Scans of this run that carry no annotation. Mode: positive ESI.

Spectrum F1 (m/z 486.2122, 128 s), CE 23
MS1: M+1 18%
# >50%
228.9694
# 15-50%
142.8653 / 174.8856 / 280.7061 / 349.0054 / 376.1147 / 448.3803

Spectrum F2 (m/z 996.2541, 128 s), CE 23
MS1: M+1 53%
# >50%
193.0494 / 237.0754 / 385.0920 / 429.1183 / 577.1318 / 599.1137 / 769.1738 / 961.2158
# 15-50%
621.1599 / 813.2007
# <15%
149.0239 / 197.2474 / 276.2067 / 466.6851

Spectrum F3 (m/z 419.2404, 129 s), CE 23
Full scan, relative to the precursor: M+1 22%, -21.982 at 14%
# >50%
419.2400

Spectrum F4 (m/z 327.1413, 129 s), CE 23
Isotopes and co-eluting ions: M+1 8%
# >50%
327.1411
# <15%
271.0782

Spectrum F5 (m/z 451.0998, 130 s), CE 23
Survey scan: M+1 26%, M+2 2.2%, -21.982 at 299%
# >50%
451.0995
# <15%
228.9669

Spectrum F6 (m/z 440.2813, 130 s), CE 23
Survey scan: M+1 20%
# >50%
311.1295
# <15%
440.2798

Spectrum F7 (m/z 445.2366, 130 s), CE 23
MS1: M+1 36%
# >50%
445.2367
# <15%
86.0698 / 331.3118 / 368.7632

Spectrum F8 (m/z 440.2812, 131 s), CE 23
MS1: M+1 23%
# >50%
311.1295 / 312.1332
# 15-50%
228.9643
# <15%
120.8998

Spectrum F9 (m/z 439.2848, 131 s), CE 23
# >50%
310.1331
# 15-50%
311.1297 / 424.9506
# <15%
58.0052 / 122.0952 / 187.0202 / 202.0657 / 202.0890 / 352.7496 / 382.0306 / 439.2866

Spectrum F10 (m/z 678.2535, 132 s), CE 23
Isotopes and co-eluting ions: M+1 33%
# >50%
316.2545 / 318.7368 / 435.3864 / 522.0781 / 598.3696 / 600.5555

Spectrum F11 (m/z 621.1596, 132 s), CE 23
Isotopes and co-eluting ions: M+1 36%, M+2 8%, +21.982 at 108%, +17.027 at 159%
# >50%
621.1586
# <15%
149.0232 / 193.0495 / 237.0756 / 577.1334

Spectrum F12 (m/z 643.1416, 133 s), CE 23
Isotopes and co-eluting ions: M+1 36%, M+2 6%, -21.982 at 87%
# >50%
643.1406

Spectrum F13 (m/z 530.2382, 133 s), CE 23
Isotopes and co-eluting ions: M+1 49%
# >50%
228.9599 / 228.9728 / 437.0044
# 15-50%
149.9016 / 175.1963 / 183.1638 / 285.9694 / 344.6892 / 463.3847

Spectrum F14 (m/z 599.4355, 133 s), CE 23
# >50%
117.0909

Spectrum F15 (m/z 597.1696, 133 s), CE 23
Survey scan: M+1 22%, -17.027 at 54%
# >50%
580.1413
# <15%
82.0576 / 343.9589

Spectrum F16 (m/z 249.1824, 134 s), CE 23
# >50%
249.1830
# <15%
71.0197 / 138.0493 / 158.1670 / 228.9636 / 239.9435 / 244.9942

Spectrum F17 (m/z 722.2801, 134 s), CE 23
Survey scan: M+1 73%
# >50%
76.9262 / 125.0381 / 260.1460 / 360.8289 / 665.0519

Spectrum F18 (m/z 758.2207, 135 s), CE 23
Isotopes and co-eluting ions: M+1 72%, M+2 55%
# >50%
281.0510 / 299.0614 / 429.0882 / 503.1072
# 15-50%
221.0846 / 239.0953 / 341.0181 / 355.0703 / 359.0290 / 415.0370
# <15%
149.0446 / 167.0551 / 203.9198 / 220.0263 / 225.0437 / 228.9592 / 228.9716 / 231.1104 / 295.1023 / 381.8158 / 665.3923 / 758.2250

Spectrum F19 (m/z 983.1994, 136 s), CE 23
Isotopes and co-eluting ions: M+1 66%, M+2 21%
# >50%
599.1161
# 15-50%
228.9634 / 600.1213
# <15%
104.9606 / 141.9411 / 146.9920 / 198.8020 / 209.9218 / 349.1235 / 407.0730 / 436.3877 / 468.9974 / 699.7654 / 734.8017 / 777.2192

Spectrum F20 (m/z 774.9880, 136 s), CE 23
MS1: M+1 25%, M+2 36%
# >50%
599.1158
# 15-50%
82.9450 / 192.8204 / 228.2007 / 228.9673 / 377.7968 / 707.1789

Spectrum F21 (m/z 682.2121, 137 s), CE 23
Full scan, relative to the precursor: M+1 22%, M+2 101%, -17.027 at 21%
# >50%
665.1848
# <15%
84.0150 / 114.8441 / 133.8700 / 177.9843 / 197.1029 / 319.7981 / 549.6434 / 616.1527 / 618.0892

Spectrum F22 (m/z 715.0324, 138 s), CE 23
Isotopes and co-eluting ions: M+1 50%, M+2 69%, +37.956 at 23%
# >50%
228.9717 / 599.1179
# 15-50%
311.2577 / 389.8362 / 439.1190 / 518.7501 / 529.4752 / 657.0425

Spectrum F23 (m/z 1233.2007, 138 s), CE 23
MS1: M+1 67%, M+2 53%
# >50%
599.1147
# <15%
193.0498 / 429.1180 / 600.1181 / 657.0745

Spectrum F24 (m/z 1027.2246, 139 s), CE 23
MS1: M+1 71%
# >50%
599.1151
# 15-50%
228.9610 / 451.1000 / 600.1197
# <15%
145.9668 / 556.2318 / 704.3933 / 800.6102 / 838.3766 / 1020.8858

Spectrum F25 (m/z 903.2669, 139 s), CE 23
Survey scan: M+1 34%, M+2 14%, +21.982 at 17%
# >50%
228.9671 / 599.1151
# 15-50%
102.1278 / 133.9157 / 179.0518 / 196.2152 / 219.2072 / 268.8645 / 276.2893 / 326.8220 / 327.1407

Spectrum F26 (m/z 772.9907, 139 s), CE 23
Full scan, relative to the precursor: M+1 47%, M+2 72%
# >50%
80.9479 / 599.1149
# 15-50%
196.8655 / 601.1229
# <15%
263.9203 / 316.2305 / 497.7430

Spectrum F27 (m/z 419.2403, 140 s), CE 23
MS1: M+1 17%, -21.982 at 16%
# >50%
419.2402
# <15%
228.9681

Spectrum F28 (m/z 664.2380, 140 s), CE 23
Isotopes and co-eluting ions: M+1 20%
# >50%
228.9616
# 15-50%
90.0366 / 104.9548 / 193.0494 / 202.0889 / 272.2221 / 362.1174 / 418.3480 / 507.3889 / 577.1340 / 595.9564 / 621.1581

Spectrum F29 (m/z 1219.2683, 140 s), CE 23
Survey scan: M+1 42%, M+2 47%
# >50%
599.1150 / 643.1417
# 15-50%
600.1171
# <15%
228.9614 / 228.9739 / 295.0002 / 351.8891 / 400.1237 / 541.8007 / 594.8683 / 601.1237 / 615.0875 / 640.1288 / 652.3831 / 1088.4338 / 1105.7306

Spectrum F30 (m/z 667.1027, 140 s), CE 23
# >50%
599.1149
# 15-50%
90.9767 / 623.1621
# <15%
175.8462 / 283.2994 / 395.0349

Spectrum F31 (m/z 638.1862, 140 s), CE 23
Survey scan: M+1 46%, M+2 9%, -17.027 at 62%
# >50%
621.1594
# <15%
228.9612 / 621.2238

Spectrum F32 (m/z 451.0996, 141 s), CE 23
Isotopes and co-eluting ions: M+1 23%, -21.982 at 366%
# >50%
451.0995
# <15%
228.9668

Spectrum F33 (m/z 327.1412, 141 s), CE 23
# >50%
327.1411
# <15%
271.0784

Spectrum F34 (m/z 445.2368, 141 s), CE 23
# >50%
445.2364
# <15%
161.8635 / 228.9610 / 280.7170 / 289.8129 / 410.3035

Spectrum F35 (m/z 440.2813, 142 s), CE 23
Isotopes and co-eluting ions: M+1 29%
# >50%
311.1295

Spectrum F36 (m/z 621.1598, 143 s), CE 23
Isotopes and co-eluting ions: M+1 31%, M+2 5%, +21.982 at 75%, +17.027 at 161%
# >50%
621.1589
# <15%
149.0233 / 193.0496 / 237.0757 / 577.1336

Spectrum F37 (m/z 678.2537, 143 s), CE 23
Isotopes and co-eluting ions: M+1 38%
# >50%
102.1279
# 15-50%
130.0555 / 446.8908 / 447.7200 / 557.5042

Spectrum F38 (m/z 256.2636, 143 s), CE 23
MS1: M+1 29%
# >50%
256.2632
# <15%
228.9654

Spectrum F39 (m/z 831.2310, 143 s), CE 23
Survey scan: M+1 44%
# >50%
814.2042
# <15%
193.0495 / 599.1176

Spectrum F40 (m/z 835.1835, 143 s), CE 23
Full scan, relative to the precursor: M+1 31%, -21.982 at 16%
# >50%
835.1827
# <15%
87.9628 / 121.8534 / 198.8620 / 258.8177 / 258.8342 / 322.6719 / 355.0700 / 357.0681 / 599.1147 / 639.8622

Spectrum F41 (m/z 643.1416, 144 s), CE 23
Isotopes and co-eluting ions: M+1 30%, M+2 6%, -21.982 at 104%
# >50%
643.1406

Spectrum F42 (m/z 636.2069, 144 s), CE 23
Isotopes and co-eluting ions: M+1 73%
# >50%
106.8789 / 202.0659 / 228.9587 / 228.9708 / 244.8641 / 448.1678
# 15-50%
197.9607

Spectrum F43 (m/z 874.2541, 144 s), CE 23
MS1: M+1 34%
# >50%
857.2265
# <15%
193.0503 / 813.1999 / 858.2299

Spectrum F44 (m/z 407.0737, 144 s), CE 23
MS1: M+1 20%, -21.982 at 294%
# >50%
407.0735
# <15%
228.9661

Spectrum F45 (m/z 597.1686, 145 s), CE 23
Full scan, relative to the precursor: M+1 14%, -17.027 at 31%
# >50%
580.1426
# <15%
228.9630 / 579.1386

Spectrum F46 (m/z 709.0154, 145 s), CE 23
# >50%
599.1157
# 15-50%
709.0161
# <15%
651.0565

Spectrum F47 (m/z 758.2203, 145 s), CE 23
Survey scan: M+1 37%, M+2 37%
# >50%
299.0612 / 429.0877 / 503.1075
# 15-50%
149.0450 / 221.0844 / 239.0951 / 281.0510 / 341.0189 / 355.0696 / 359.0288 / 415.0365
# <15%
167.0556 / 225.0439 / 228.9681 / 312.8920 / 516.6157 / 758.2199

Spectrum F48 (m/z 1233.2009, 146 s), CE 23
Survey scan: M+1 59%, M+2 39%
# >50%
599.1149
# 15-50%
600.1176
# <15%
260.7689 / 306.0024 / 400.9571 / 547.6872 / 580.6783 / 601.1227 / 609.2576 / 659.0737 / 660.0762 / 681.6685 / 700.9245

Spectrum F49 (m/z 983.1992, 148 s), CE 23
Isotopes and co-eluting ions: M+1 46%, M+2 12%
# >50%
599.1141
# 15-50%
228.9649
# <15%
127.9842 / 138.0131 / 173.8188 / 186.7765 / 314.7784 / 326.7819 / 383.6956 / 407.0724 / 417.7945 / 568.9958 / 600.1188 / 875.1200

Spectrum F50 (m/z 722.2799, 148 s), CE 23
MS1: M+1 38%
# >50%
600.1201
# 15-50%
101.0008 / 228.9645 / 272.7246 / 386.7594 / 413.0723 / 433.4645 / 438.3411 / 615.4283

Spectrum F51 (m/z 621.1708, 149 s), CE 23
# >50%
193.0496 / 577.1337
# 15-50%
149.0234 / 237.0759

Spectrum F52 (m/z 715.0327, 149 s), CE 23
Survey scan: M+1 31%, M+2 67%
# >50%
175.1332 / 228.9693 / 599.1188
# 15-50%
117.0907 / 514.1656 / 516.7066

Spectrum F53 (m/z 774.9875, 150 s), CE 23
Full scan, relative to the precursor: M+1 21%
# >50%
82.9451 / 228.9594 / 599.1158
# 15-50%
154.0961 / 198.8638 / 228.9741 / 229.1698 / 329.9039 / 338.0147 / 434.1590 / 525.3317

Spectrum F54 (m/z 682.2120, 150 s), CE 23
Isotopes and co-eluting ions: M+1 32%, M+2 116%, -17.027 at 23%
# >50%
665.1848
# 15-50%
109.4884 / 193.0497 / 196.3604 / 347.0359

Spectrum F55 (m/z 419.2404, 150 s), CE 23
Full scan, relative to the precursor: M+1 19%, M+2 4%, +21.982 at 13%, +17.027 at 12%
# >50%
419.2401
# <15%
228.9705

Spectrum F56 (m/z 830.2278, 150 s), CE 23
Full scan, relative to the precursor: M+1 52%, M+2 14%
# >50%
815.2074
# 15-50%
355.0695
# <15%
193.0494 / 599.1165 / 814.1996

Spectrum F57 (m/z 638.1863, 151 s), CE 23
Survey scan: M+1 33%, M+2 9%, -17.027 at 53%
# >50%
621.1595
# <15%
159.0395 / 228.9689 / 304.8564 / 577.1346

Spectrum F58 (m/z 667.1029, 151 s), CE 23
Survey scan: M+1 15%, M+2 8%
# >50%
599.1143
# 15-50%
202.0657 / 228.9595
# <15%
235.7459 / 422.7695

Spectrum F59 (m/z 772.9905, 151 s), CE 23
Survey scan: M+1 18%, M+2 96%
# >50%
80.9480 / 228.9655 / 599.1134
# 15-50%
202.0888 / 221.0842 / 226.1650 / 245.1034 / 308.9734 / 489.7508 / 502.9424 / 693.3444 / 745.5762 / 772.9796

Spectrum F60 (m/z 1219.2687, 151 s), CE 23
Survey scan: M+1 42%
# >50%
599.1151 / 643.1414
# 15-50%
600.1194
# <15%
158.0923 / 311.7319 / 564.2424 / 601.1204 / 618.7798 / 642.9827 / 661.1799 / 736.9698 / 776.0670 / 1122.2723 / 1219.2603

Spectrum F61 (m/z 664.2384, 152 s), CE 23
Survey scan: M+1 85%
# >50%
75.9679 / 173.1178 / 180.0278 / 193.0495 / 228.9662 / 246.9037 / 577.1343

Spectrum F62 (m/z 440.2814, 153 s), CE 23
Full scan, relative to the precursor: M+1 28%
# >50%
311.1296
# <15%
228.9680 / 440.2822

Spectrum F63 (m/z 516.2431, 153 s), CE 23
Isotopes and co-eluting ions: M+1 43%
# >50%
516.2429
# <15%
228.9630 / 306.2824

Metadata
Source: Homo sapiens
MS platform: Thermo Orbitrap Exploris 240
Study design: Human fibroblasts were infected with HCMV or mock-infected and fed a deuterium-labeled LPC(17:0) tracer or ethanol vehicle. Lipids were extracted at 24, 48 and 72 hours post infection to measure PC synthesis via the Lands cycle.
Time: 72 hours post infection
Material: cultured fibroblast cells
Strain: HFF-hTERT fibroblasts
Treatment: mock infection
This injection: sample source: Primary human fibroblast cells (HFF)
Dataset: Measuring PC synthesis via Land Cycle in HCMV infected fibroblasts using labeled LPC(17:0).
